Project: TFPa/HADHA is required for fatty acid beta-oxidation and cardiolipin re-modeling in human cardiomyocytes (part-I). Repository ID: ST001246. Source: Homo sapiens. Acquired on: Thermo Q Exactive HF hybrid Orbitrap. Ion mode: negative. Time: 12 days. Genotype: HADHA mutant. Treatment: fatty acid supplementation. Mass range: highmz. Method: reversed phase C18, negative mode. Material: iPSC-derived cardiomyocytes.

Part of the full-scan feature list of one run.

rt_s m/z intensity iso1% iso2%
353 1596.136 5.3e4 - -
353 1467.095 5.2e4 - -
353 1215.772 5.1e4 - -
353 1501.179 4.9e4 - -
353 1540.094 1.3e5 - -
353 1519.114 1.1e5 - -
353 1501.804 1.0e5 230 -
353 1249.862 9.1e4 90 -
353 1412.144 6.0e4 74 -
353 1322.907 4.9e4 - -
353 1318.853 4.0e4 - -
354 1363.948 7.8e4 - -
354 1279.826 5.0e4 58 -
354 1213.766 1.7e5 79 -
354 1501.077 1.5e5 - -
354 1317.094 1.4e5 40 -
354 1533.129 1.2e5 44 -
354 1527.091 9.1e4 - -
354 1552.098 5.2e4 - -
354 1694.237 4.5e4 90 -
354 1601.064 4.0e4 - -
354 1288.061 2.3e4 - -
354 1668.220 9.6e4 109 -
354 1466.096 4.7e4 - -
354 1745.150 4.5e4 128 -
354 1582.179 3.4e4 - -
354 1388.964 3.0e4 - -
354 1614.181 2.0e5 95 62
354 1459.161 1.4e5 89 -
354 1469.124 9.7e4 - -
354 1275.887 6.2e4 - -
354 1580.153 5.5e4 - -
354 1558.133 3.9e4 - -
354 1379.991 3.4e4 - -
354 1424.107 2.6e4 - -
354 1551.093 8.3e4 - -
354 1488.178 5.1e4 - -
354 1290.850 2.8e4 - -
355 1617.196 5.3e4 - -
355 1289.847 3.8e4 - -
355 1671.180 2.3e4 - -
355 1572.134 2.0e5 85 44
355 1556.129 1.7e5 - -
355 1500.078 1.4e5 - -
355 1413.884 1.4e5 - -
355 1592.180 1.1e5 37 -
355 1607.177 8.9e4 - -
355 1629.252 8.3e4 86 -
355 1655.269 8.3e4 84 -
355 1493.117 6.4e4 - -
355 1568.101 6.1e4 80 -
355 1373.081 5.5e4 64 35
355 1708.250 3.7e4 98 76
355 1356.871 3.0e4 - -
355 1280.078 2.9e4 - -
355 1293.091 2.5e4 - -
355 1473.130 2.5e4 - -
355 1468.100 2.3e4 - -
355 1560.128 2.3e4 - -
355 1232.833 2.3e4 - -
356 1399.866 2.7e4 - -
356 1553.201 1.9e5 82 48
356 1414.887 9.9e4 46 17
356 1594.132 7.9e4 95 60
356 1576.272 5.9e4 97 44
356 1499.118 5.5e4 - -
356 1561.206 4.3e4 - -
356 1621.157 3.6e4 55 -
356 1632.208 1.9e5 98 -
356 1658.229 1.5e5 101 60
356 1327.846 8.8e4 84 42
356 1461.170 8.2e4 - -
356 1618.200 8.1e4 81 -
356 1644.220 7.0e4 89 49
356 1387.866 5.9e4 67 34
356 1279.075 4.7e4 - -
356 1598.145 2.6e4 83 -
356 1446.127 2.4e4 - -
357 1550.138 7.9e4 86 -
358 1592.227 5.3e4 75 -
358 1498.908 4.6e4 - -
358 1561.179 4.1e4 - -
358 1684.250 3.6e4 135 -
358 1637.181 2.9e4 - -
358 1557.932 2.2e4 - -
358 1666.193 6.4e4 46 -
358 1491.150 1.6e5 - -
358 1650.187 1.1e5 96 52
358 1591.234 3.2e4 - -
358 1497.905 5.3e4 - -
358 1572.189 2.3e4 - -
359 1664.185 1.1e5 - -
359 1597.216 9.9e4 - -
359 1612.221 9.8e4 - -
359 1676.203 7.8e4 105 57
359 1265.845 7.7e4 65 32
359 1354.123 5.8e4 82 45
359 1587.199 5.6e4 - -
359 1492.154 5.3e4 - -
359 1378.124 4.6e4 85 -
359 1602.175 4.1e4 94 95
359 1598.208 2.5e4 39 -
359 1471.889 2.4e4 88 42
360 1617.246 1.4e5 95 46
360 1690.219 8.6e4 86 55
360 1616.221 6.9e4 - -
360 1562.214 5.7e4 98 -
360 1528.162 4.1e4 50 -
360 1613.217 3.7e4 40 -
360 1380.134 2.8e4 - -
360 1526.152 7.2e4 - -
360 1422.151 4.3e4 99 54
360 1680.339 2.2e4 100 59
361 1643.259 1.7e5 94 48
361 1552.167 1.0e5 - -
361 1642.239 7.9e4 - -
361 1688.224 2.2e4 - -
361 1577.154 5.2e4 - -
361 1628.207 4.0e4 104 -
361 1396.135 2.5e4 92 41
362 1553.181 1.1e5 75 57
362 1534.119 6.2e4 83 -
362 1562.117 2.5e4 - -
362 1442.112 2.5e4 - -
362 1665.189 1.1e5 - -
362 1624.246 4.3e4 - -
362 1416.096 2.9e4 - -
363 1716.236 8.9e4 98 -
363 1510.120 3.7e4 91 -
363 1613.226 3.0e4 36 -
363 1719.232 2.6e4 - -
363 1549.137 1.5e5 - -
363 1502.154 5.6e4 84 -
363 1617.158 3.4e4 - -
363 1415.094 2.6e4 - -
363 1487.127 2.5e4 - -
363 1381.957 2.3e4 - -
364 1702.219 7.8e4 97 60
364 1648.242 1.1e5 - -
364 1638.163 9.2e4 127 72
364 1587.102 4.6e4 - -
364 1561.103 4.4e4 - -
364 1586.103 2.9e4 - -
364 1504.164 2.7e4 - -
365 1686.261 7.2e4 - -
365 1576.148 7.1e4 - -
365 1612.200 5.9e4 - -
365 1484.106 5.0e4 101 -
365 1624.143 4.7e4 99 -
365 1649.245 4.5e4 - -
365 1560.091 4.2e4 - -
365 1351.846 4.1e4 90 51
365 1578.164 4.0e4 - -
365 1672.255 4.0e4 101 46
365 1728.237 3.9e4 89 68
365 1742.257 3.7e4 102 58
365 1632.188 3.5e4 - -
365 1688.259 3.5e4 - -
365 1628.184 3.5e4 - -
365 1607.197 3.3e4 - -
365 1690.197 3.3e4 - -
365 1710.266 3.1e4 96 75
365 1631.252 2.8e4 - -
365 1411.867 2.7e4 60 54
366 1687.267 6.6e4 48 -
366 1277.845 4.2e4 67 46
366 1591.186 1.6e5 71 -
366 1572.136 9.5e4 88 85
366 1588.140 8.3e4 96 -
366 1510.072 6.6e4 98 -
366 1480.123 5.5e4 89 -
366 1470.089 5.3e4 89 -
366 1446.091 5.2e4 81 -
366 1632.215 4.3e4 99 -
366 1602.173 3.3e4 66 -
366 1670.268 2.7e4 82 -
366 1630.224 2.5e4 - -
366 1210.805 5.3e4 69 30
367 1614.168 6.6e4 85 -
367 1658.229 3.1e4 - -
367 1537.098 3.8e4 - -
367 1460.067 9.4e4 82 41
367 1448.097 2.6e4 59 -
367 1529.198 5.7e4 - -
367 1659.239 2.8e4 - -
367 1482.129 2.4e4 - -
367 1517.177 8.9e4 39 -
367 1518.085 7.6e4 100 -
367 1536.102 4.5e4 - -
367 1601.163 3.0e4 - -
367 1586.127 2.4e4 - -
368 1616.181 6.5e4 74 -
368 1622.170 5.2e4 99 -
368 1648.186 4.2e4 96 72
368 1570.106 3.1e4 103 -
368 1292.086 3.1e4 88 -
368 1562.108 2.9e4 95 -
368 1627.170 2.7e4 - -
368 1494.084 1.5e5 89 -
368 1486.083 1.4e5 94 -
